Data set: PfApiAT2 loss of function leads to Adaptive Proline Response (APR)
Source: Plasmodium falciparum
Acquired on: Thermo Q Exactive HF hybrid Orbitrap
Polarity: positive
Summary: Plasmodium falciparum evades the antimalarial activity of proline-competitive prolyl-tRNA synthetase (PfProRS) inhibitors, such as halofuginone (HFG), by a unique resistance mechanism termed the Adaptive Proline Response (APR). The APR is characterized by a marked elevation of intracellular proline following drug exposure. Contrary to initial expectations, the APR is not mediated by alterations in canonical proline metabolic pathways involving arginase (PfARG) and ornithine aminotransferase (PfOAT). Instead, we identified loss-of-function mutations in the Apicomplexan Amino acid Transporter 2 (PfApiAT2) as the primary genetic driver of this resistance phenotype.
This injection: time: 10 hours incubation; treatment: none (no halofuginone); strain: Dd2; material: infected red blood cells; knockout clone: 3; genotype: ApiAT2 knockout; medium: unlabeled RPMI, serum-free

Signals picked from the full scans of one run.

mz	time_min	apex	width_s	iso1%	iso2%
751.570	7.24	3.8e5	4	48	-
104.107	7.25	2.0e6	3	-	-
174.160	7.25	3.5e5	9	-	-
652.413	7.26	2.9e5	4	33	-
78.172	7.26	2.7e5	1	-	-
260.124	7.26	3.0e5	3	-	-
717.589	7.27	9.1e5	3	42	14
739.571	7.27	2.6e5	4	41	-
214.081	7.27	3.0e5	8	-	-
80.616	7.27	2.7e5	1	-	-
86.096	7.28	9.9e5	2	-	-
636.422	7.28	8.8e5	5	39	10
214.085	7.28	7.2e5	4	-	-
78.174	7.29	1.7e6	2	-	-
78.173	7.29	7.5e5	3	-	-
78.285	7.29	6.9e5	3	-	-
78.284	7.29	3.2e5	4	-	-
658.404	7.29	3.1e5	6	44	-
118.065	7.30	5.2e5	5	-	-
80.616	7.30	4.8e5	2	-	-
78.174	7.30	1.6e6	2	-	-
186.218	7.30	3.7e5	3	-	-
701.557	7.30	3.2e6	3	43	-
184.073	7.30	1.7e6	4	7	-
343.285	7.30	7.1e5	5	50	-
726.057	7.30	4.1e5	5	-	-
216.922	7.31	1.5e6	3	-	-
80.948	7.31	7.9e5	2	-	-
218.919	7.31	4.3e5	3	-	-
104.107	7.32	2.0e6	3	-	-
689.557	7.32	1.3e6	3	38	10
723.539	7.34	1.9e6	3	52	-
711.539	7.34	1.6e6	3	43	-
226.963	7.34	1.1e6	1	-	-
123.092	7.34	6.9e5	3	-	-
791.527	7.34	6.5e5	3	54	-
158.957	7.34	5.4e5	2	-	-
675.541	7.34	4.8e5	3	32	-
90.973	7.34	4.2e5	2	-	-
164.930	7.34	2.7e5	5	-	-
779.526	7.34	5.0e5	3	57	-
247.144	7.34	4.7e5	4	-	-
736.856	7.36	2.4e6	7	-	-
697.524	7.36	1.7e6	4	45	-
269.125	7.36	1.3e6	3	15	-
765.511	7.36	6.5e5	4	42	-
74.096	7.36	3.2e6	4	-	-
91.980	7.36	1.3e6	8	-	-
232.115	7.36	3.3e5	4	-	-
218.151	7.36	2.7e5	6	-	-
185.115	7.37	2.1e6	9	11	-
636.879	7.37	6.3e5	8	-	-
78.095	7.37	4.3e5	2	-	-
100.757	7.37	2.7e5	5	-	-
277.098	7.37	5.8e5	9	-	-
85.649	7.37	3.9e5	7	-	-
220.167	7.37	2.5e5	8	-	-
771.350	7.38	7.4e5	4	-	-
70.540	7.38	5.5e5	7	-	-
92.981	7.38	4.4e5	9	-	-
238.067	7.38	3.4e5	6	-	-
500.905	7.38	7.6e5	8	-	-
737.858	7.38	3.7e5	3	-	-
93.203	7.38	3.5e5	7	-	-
237.074	7.38	7.1e5	9	-	-
567.891	7.39	1.7e6	8	44	-
635.878	7.39	1.4e6	8	-	-
668.869	7.39	9.7e5	7	14	-
669.370	7.39	2.7e5	5	51	-
132.003	7.39	6.0e5	10	-	-
78.095	7.39	4.7e5	5	-	-
703.363	7.39	4.2e5	6	-	-
304.058	7.39	3.4e5	7	-	-
158.958	7.40	6.6e5	5	-	-
737.357	7.40	6.0e5	4	-	-
90.973	7.40	3.4e5	3	-	-
226.963	7.41	1.7e6	4	-	-
226.930	7.41	2.7e5	9	-	-
90.981	7.42	3.7e5	5	-	-
203.223	7.42	8.8e5	5	-	-
90.974	7.45	5.5e5	2	-	-
158.973	7.45	2.6e5	2	-	-
129.139	7.47	3.5e5	8	-	-
146.165	7.49	2.2e6	5	9	-
72.081	7.50	9.7e5	2	-	-
80.948	7.50	6.1e5	2	-	-
75.100	7.50	9.1e5	2	-	-
216.922	7.51	2.5e6	2	-	-
146.165	7.51	2.3e6	3	-	-
104.107	7.51	1.1e6	4	-	-
218.919	7.51	7.2e5	2	-	-
420.884	7.51	5.9e5	3	-	-
352.897	7.51	5.3e5	2	-	-
124.087	7.51	5.2e5	5	-	-
305.108	7.51	3.6e5	3	-	-
114.128	7.51	2.9e5	4	-	-
556.859	7.51	2.8e5	4	-	-
283.126	7.51	6.6e5	3	-	-
327.090	7.51	3.0e5	3	-	-
145.108	7.51	2.7e5	4	-	-
186.212	7.51	2.6e5	4	-	-
261.144	7.51	1.2e6	3	11	-
214.078	7.52	2.6e5	8	-	-
72.081	7.52	2.7e6	2	-	-
390.874	7.53	4.3e5	4	-	-
381.061	7.53	3.2e5	2	18	-
458.861	7.53	2.7e5	3	-	-
310.139	7.53	4.1e5	3	-	-
436.879	7.53	2.9e5	4	-	-
322.886	7.54	1.2e6	4	3	-
313.074	7.54	5.3e5	3	-	-
332.121	7.54	3.5e5	3	-	-
238.966	7.54	2.8e5	4	-	-
291.092	7.54	8.4e5	3	14	-
255.095	7.54	6.8e5	3	12	-
277.076	7.54	4.9e5	3	-	-
222.888	7.54	3.2e5	1	-	-
298.024	7.55	1.9e6	2	9	-
233.113	7.55	1.5e6	3	9	5
300.904	7.55	9.5e5	5	-	-
230.037	7.55	2.9e5	3	-	-
269.110	7.55	2.1e6	3	10	2
306.075	7.55	1.8e6	2	7	-
254.899	7.55	1.7e6	4	-	-
216.984	7.55	5.4e5	4	-	-
728.407	7.55	5.2e5	2	49	-
195.003	7.55	4.9e5	4	-	-
173.021	7.55	4.7e5	4	-	-
377.148	7.55	4.4e5	1	-	-
186.213	7.55	2.7e5	3	-	-
238.087	7.55	2.6e5	2	-	-
251.136	7.55	2.6e5	2	-	-
229.154	7.55	2.2e6	3	12	-
660.420	7.55	7.0e5	2	40	9
374.857	7.55	5.7e5	4	-	-
442.845	7.55	2.7e5	4	-	-
638.438	7.56	6.1e5	3	42	11
393.017	7.56	3.8e5	5	-	-
98.984	7.56	3.1e5	7	-	-
426.829	7.57	3.1e5	5	-	-
284.888	7.57	2.1e6	6	-	-
306.870	7.57	7.2e5	5	-	-
132.102	7.57	4.1e5	13	-	-
125.130	7.57	2.7e5	4	-	-
371.035	7.58	1.1e6	5	11	-
349.054	7.58	1.0e6	5	14	-
352.875	7.58	4.7e5	5	-	-
137.046	7.58	8.8e5	5	-	-
144.982	7.58	8.8e5	5	8	-
404.847	7.58	8.3e5	5	-	-
72.081	7.59	2.6e6	2	-	-
222.149	7.59	4.8e5	3	21	-
147.076	7.60	4.4e5	6	-	-
141.958	7.60	3.1e5	2	-	-
182.985	7.60	2.8e5	2	-	-
382.865	7.60	2.3e6	5	-	-
284.331	7.60	1.8e6	35	20	-
124.938	7.60	1.6e6	7	-	-
124.087	7.60	8.4e5	7	-	-
118.065	7.60	6.8e5	12	-	-
244.896	7.60	6.2e5	6	-	-
502.824	7.60	5.9e5	5	-	-
230.140	7.60	4.1e5	10	-	-
183.975	7.60	4.0e5	7	-	-
241.170	7.60	3.4e5	5	-	-
622.782	7.60	2.8e5	4	-	-
150.112	7.61	4.1e5	5	-	-
186.213	7.61	3.9e5	4	-	-
594.376	7.61	3.3e5	6	39	-
90.091	7.61	3.0e5	12	-	-
75.100	7.62	1.3e6	11	-	-
134.117	7.62	3.2e5	4	-	-
288.289	7.62	3.0e5	8	-	-
144.982	7.62	1.4e6	5	-	-
146.980	7.62	6.4e5	5	-	-
188.228	7.62	4.4e5	13	-	-
118.123	7.63	2.2e6	2	-	-
202.216	7.63	1.7e6	11	11	-
163.133	7.63	1.5e6	24	-	-
104.071	7.63	1.4e6	1	-	-
189.123	7.63	1.4e6	3	9	-
118.086	7.63	1.0e6	4	-	-
87.044	7.63	5.4e5	2	-	-
186.228	7.63	3.7e5	7	-	-
186.230	7.63	3.5e5	8	-	-
164.128	7.63	3.2e5	10	-	-
100.112	7.63	2.7e5	9	-	-
86.060	7.63	5.9e5	2	-	-
211.105	7.63	2.7e5	3	14	-
110.097	7.64	2.8e5	5	-	-
186.213	7.64	4.1e5	6	-	-
118.123	7.64	2.5e6	3	7	-
72.081	7.64	7.9e5	3	-	-
83.060	7.64	7.2e5	12	-	-
398.839	7.65	4.6e5	3	-	-
158.922	7.66	3.0e6	2	-	-
300.862	7.66	6.2e5	2	-	-
106.086	7.66	3.0e5	5	-	-
494.360	7.66	2.8e5	3	-	-
87.044	7.67	3.0e6	2	4	-
